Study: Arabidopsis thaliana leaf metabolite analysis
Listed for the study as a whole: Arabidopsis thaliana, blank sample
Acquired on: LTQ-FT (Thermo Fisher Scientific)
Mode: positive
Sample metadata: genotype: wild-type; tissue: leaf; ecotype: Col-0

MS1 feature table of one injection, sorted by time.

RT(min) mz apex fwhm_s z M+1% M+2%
14.51 235.184 4.5e3 11 - - -
14.53 308.001 4.5e4 5 1 23 -
14.54 398.068 8.6e3 6 - - -
14.54 818.412 7.9e3 6 2 82 -
14.56 953.437 1.0e4 10 - - -
14.57 309.004 8.4e3 26 - - -
14.57 810.888 5.3e3 12 - - -
14.59 309.999 3.8e4 7 - - -
14.60 1147.757 8.1e3 24 - - -
14.67 376.042 1.3e4 18 - - -
14.70 236.184 2.0e4 9 - - -
14.71 249.206 2.0e4 20 - - -
14.71 810.385 6.1e3 19 - - -
14.71 607.265 5.6e3 7 - - -
14.74 249.207 1.2e4 5 - - -
14.81 378.039 1.1e4 11 - - -
14.82 376.031 5.8e3 14 - - -
14.84 311.995 1.9e4 16 - - -
14.84 236.184 1.8e4 15 - - -
14.84 235.186 4.3e3 7 - - -
14.88 953.435 1.3e4 12 - - -
14.93 310.000 1.3e4 17 - - -
14.94 438.118 1.8e4 7 - - -
14.94 540.612 8.2e3 6 - - -
14.96 271.188 1.3e4 32 - - -
14.97 235.183 2.6e4 6 - - -
15.07 249.206 1.9e4 20 - - -
15.08 378.039 7.3e3 6 - - -
15.10 1146.753 1.0e4 64 - - -
15.10 810.387 6.6e3 30 - - -
15.13 271.188 8.4e3 10 - - -
15.13 311.998 4.2e3 6 - - -
15.14 385.106 2.6e4 6 - - -
15.14 376.032 4.4e3 9 - - -
15.16 818.410 6.1e3 10 - - -
15.21 609.264 8.9e3 18 - - -
15.22 309.004 7.5e3 17 - - -
15.25 249.206 1.5e4 8 - - -
15.27 311.995 2.3e4 41 - - -
15.28 271.188 9.1e3 19 - - -
15.30 1104.708 7.8e3 10 - - -
15.30 818.414 6.1e3 5 - - -
15.33 1147.757 7.3e3 13 - - -
15.38 311.001 8.6e3 23 - - -
15.39 609.293 1.4e4 5 - - -
15.41 309.993 5.0e3 10 - - -
15.48 1101.643 8.8e3 26 - - -
15.53 226.071 2.6e4 6 - - -
15.53 1104.701 8.8e3 6 - - -
15.54 432.114 3.4e4 8 - - -
15.54 478.192 1.1e4 7 - - -
15.54 309.004 7.0e3 7 - - -
15.56 467.012 2.1e4 5 - - -
15.56 657.081 1.8e4 6 - - -
15.56 451.039 1.6e4 10 - - -
15.57 1139.651 2.8e4 31 - - -
15.57 437.051 1.8e4 5 - - -
15.59 249.206 1.8e4 21 - - -
15.65 376.031 6.5e3 14 - - -
15.67 385.106 2.5e4 7 - - -
15.67 249.206 1.3e4 11 - - -
15.67 310.000 1.2e4 7 - - -
15.68 226.071 4.2e4 9 - - -
15.68 267.098 1.2e4 8 - - -
15.71 271.188 6.1e3 9 - - -
15.73 810.854 5.2e3 7 - - -
15.74 236.184 2.0e4 5 - - -
15.76 810.387 7.2e3 46 - - -
15.82 438.118 2.2e4 17 - - -
15.84 810.888 5.2e3 4 - - -
15.85 376.042 1.3e4 33 - - -
15.85 307.996 3.7e3 6 - - -
15.87 249.206 1.5e4 10 - - -
15.91 377.041 1.5e4 48 - - -
15.96 311.995 2.0e4 23 - - -
16.02 271.188 9.8e3 19 - - -
16.05 309.999 4.4e4 6 1 22 -
16.05 309.004 1.1e4 12 - - -
16.08 1146.754 1.3e4 18 - - -
16.10 821.905 9.0e3 8 - - -
16.13 249.206 1.9e4 14 - - -
16.13 1101.644 7.9e3 42 - - -
16.13 607.265 7.8e3 16 - - -
16.16 1140.656 1.6e4 18 - - -
16.19 438.118 5.4e3 5 - - -
16.21 611.287 1.1e4 13 - - -
16.21 376.031 5.5e3 21 - - -
16.24 378.028 6.9e3 16 - - -
16.25 1147.755 8.3e3 6 - - -
16.30 540.613 8.9e3 10 - - -
16.36 438.118 1.1e4 8 - - -
16.36 311.001 9.4e3 17 - - -
16.39 540.947 7.0e3 9 - - -
16.45 249.206 1.7e4 21 - - -
16.47 1146.754 1.3e4 36 - - -
16.47 1120.729 1.3e4 19 - - -
16.47 309.993 5.5e3 12 - - -
16.53 271.188 1.2e4 18 - - -
16.54 1125.631 7.7e3 6 - - -
16.54 810.889 7.3e3 14 - - -
16.59 953.443 1.2e4 6 - - -
16.67 249.206 1.9e4 18 - - -
16.68 311.995 2.4e4 51 - - -
16.68 1140.655 1.3e4 13 - - -
16.70 540.612 9.7e3 16 - - -
16.74 378.039 7.1e3 10 - - -
16.79 607.265 7.4e3 6 - - -
16.81 308.002 3.8e4 5 - - -
16.85 309.993 5.6e3 8 - - -
16.85 1125.628 5.1e3 12 - - -
16.90 309.999 3.5e4 6 - - -
16.98 240.050 2.2e4 7 - - -
17.04 240.050 2.4e4 6 - - -
17.04 249.206 1.4e4 5 - - -
17.07 1101.643 8.0e3 17 - - -
17.13 377.041 1.7e4 8 - - -
17.13 378.039 1.3e4 11 - - -
17.14 384.115 2.7e4 8 - - -
17.14 609.264 9.1e3 78 - - -
17.16 810.387 8.8e3 46 2 91 -
17.19 611.287 6.4e3 7 - - -
17.24 236.184 2.3e4 11 - - -
17.25 311.995 2.1e4 22 - - -
17.25 376.042 1.1e4 22 - - -
17.27 249.206 2.0e4 20 - - -
17.30 309.993 4.6e3 12 - - -
17.31 309.004 1.0e4 54 - - -
17.33 310.000 1.1e4 6 - - -
17.39 378.028 8.4e3 12 - - -
17.41 376.031 7.5e3 7 - - -
17.44 611.287 7.7e3 7 - - -
17.48 540.612 1.4e4 28 - - -
17.48 1140.655 1.1e4 37 - - -
17.48 416.120 8.9e3 8 - - -
17.50 821.405 6.6e3 10 - - -
17.57 308.005 9.0e3 6 - - -
17.62 810.888 4.6e3 10 - - -
17.73 1101.642 8.2e3 15 - - -
17.76 432.245 2.9e4 6 - - -
17.76 249.206 1.8e4 15 - - -
17.76 1118.669 5.1e3 6 - - -
17.80 668.341 3.4e4 13 - - -
17.80 667.739 2.8e4 11 - - -
17.80 810.888 5.9e3 5 - - -
17.82 834.673 2.5e4 10 2 57 -
17.82 834.924 2.2e4 15 2 57 -
17.82 557.285 2.1e4 14 - - -
17.82 1112.564 1.1e4 9 - - -
17.84 556.618 3.8e4 10 3 156 -
17.84 1120.728 1.6e4 14 - - -
17.84 249.207 1.2e4 5 - - -
17.85 668.141 4.6e4 15 - - -
17.85 540.612 1.2e4 8 - - -
17.85 309.004 6.9e3 5 - - -
17.87 609.264 7.0e3 14 - - -
17.88 1125.630 5.6e3 9 - - -
17.90 953.445 1.5e4 14 - - -
17.90 311.001 1.2e4 20 - - -
17.91 668.541 1.7e4 11 - - -
17.91 271.188 1.2e4 36 - - -
17.93 307.996 7.5e3 18 - - -
17.96 378.039 1.1e4 6 - - -
17.96 376.031 5.6e3 18 - - -
17.97 249.206 2.4e4 5 - - -
17.97 1140.655 1.0e4 13 - - -
17.99 309.004 1.2e4 10 - - -
18.04 1147.756 1.3e4 26 - - -
18.08 810.386 7.5e3 30 - - -
18.10 319.136 3.5e4 9 - - -
18.10 1101.642 8.4e3 12 - - -
18.11 611.288 6.3e3 6 - - -
18.13 314.181 3.1e4 6 - - -
18.16 236.184 2.3e4 22 - - -
18.16 1146.753 1.7e4 23 - - -
18.16 319.139 5.8e3 9 - - -
18.19 236.185 1.1e4 14 - - -
18.20 810.889 5.2e3 7 - - -
18.22 249.206 1.6e4 16 - - -
18.22 607.266 8.3e3 6 - - -
18.23 609.264 9.4e3 14 - - -
18.26 379.038 1.6e4 22 - - -
18.29 746.235 1.3e4 6 - - -
18.34 311.995 2.0e4 34 - - -
18.37 497.129 2.5e4 16 - - -
18.37 249.206 1.5e4 6 - - -
18.37 1088.376 1.3e4 7 - - -
18.39 502.084 2.1e4 12 - - -
18.39 609.294 1.0e4 13 - - -
18.39 400.150 8.7e3 5 - - -
18.40 559.076 1.6e4 5 - - -
18.40 1050.464 1.2e4 7 - - -
18.42 534.021 1.3e4 7 - - -
18.42 518.049 1.2e4 13 - - -
18.42 236.185 5.2e3 6 - - -
18.45 611.288 9.2e3 7 - - -
18.46 249.206 1.9e4 27 - - -
18.49 953.445 1.3e4 7 - - -
18.51 271.188 1.4e4 28 - - -
18.51 309.993 7.7e3 8 - - -
18.52 810.887 9.3e3 12 - - -
